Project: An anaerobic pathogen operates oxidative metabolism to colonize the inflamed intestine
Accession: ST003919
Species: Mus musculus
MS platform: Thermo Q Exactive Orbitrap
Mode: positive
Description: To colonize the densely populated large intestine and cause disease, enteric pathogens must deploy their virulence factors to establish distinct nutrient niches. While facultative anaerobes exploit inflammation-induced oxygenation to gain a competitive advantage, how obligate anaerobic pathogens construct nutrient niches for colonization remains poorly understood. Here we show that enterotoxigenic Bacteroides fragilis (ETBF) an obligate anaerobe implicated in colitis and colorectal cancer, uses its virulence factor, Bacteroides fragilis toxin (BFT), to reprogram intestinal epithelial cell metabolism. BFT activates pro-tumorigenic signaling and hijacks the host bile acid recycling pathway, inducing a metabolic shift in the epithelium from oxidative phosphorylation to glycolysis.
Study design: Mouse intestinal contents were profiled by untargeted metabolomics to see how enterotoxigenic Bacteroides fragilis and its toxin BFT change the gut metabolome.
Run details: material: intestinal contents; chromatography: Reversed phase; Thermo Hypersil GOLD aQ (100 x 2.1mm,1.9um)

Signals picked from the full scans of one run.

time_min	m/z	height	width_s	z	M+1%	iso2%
23.40	118.0862	1.7e6	1	-	-	-
23.40	80.0498	1.6e6	1	-	-	-
23.40	84.0812	5.4e6	3	1	6	-
23.40	90.5262	1.1e6	3	-	-	-
23.42	162.0762	1.0e6	2	-	-	-
23.42	83.0609	1.6e6	2	-	-	-
23.42	111.0202	1.5e6	2	-	-	-
23.45	84.0812	4.8e6	1	-	-	-
23.46	80.0498	1.7e6	9	-	-	-
23.47	90.5262	1.2e6	2	-	-	-
23.47	102.0340	1.1e6	18	-	-	-
23.47	84.0812	5.7e6	6	-	-	-
23.48	98.5122	8.5e5	65	-	-	-
23.49	80.0498	1.7e6	4	-	-	-
23.50	162.0761	1.1e6	7	-	-	-
23.50	83.0609	1.8e6	6	-	-	-
23.50	111.0202	1.6e6	1	-	-	-
23.52	118.0862	1.8e6	4	-	-	-
23.52	92.0372	9.9e5	4	1	7	-
23.53	84.0813	5.0e6	1	-	-	-
23.54	84.0812	4.5e6	1	-	-	-
23.55	118.0862	1.7e6	1	-	-	-
23.56	84.0813	5.7e6	2	-	-	-
23.57	110.0200	1.1e6	11	-	-	-
23.57	162.0762	9.7e5	2	-	-	-
23.57	111.0202	1.7e6	5	-	-	-
23.57	90.5262	1.4e6	7	-	-	-
23.58	80.0498	1.7e6	7	-	-	-
23.58	118.0862	1.7e6	4	-	-	-
23.58	162.0761	1.0e6	6	-	-	-
23.58	111.0202	1.7e6	3	-	-	-
23.58	102.0340	1.2e6	4	-	-	-
23.60	84.0812	5.7e6	3	-	-	-
23.61	84.0813	5.2e6	1	-	-	-
23.61	339.3450	1.1e6	16	1	12	-
23.62	90.5262	1.4e6	2	-	-	-
23.62	92.0372	1.1e6	4	-	-	-
23.62	84.0812	5.5e6	2	-	-	-
23.64	84.0812	6.0e6	2	1	6	-
23.64	338.3416	4.7e6	16	-	-	-
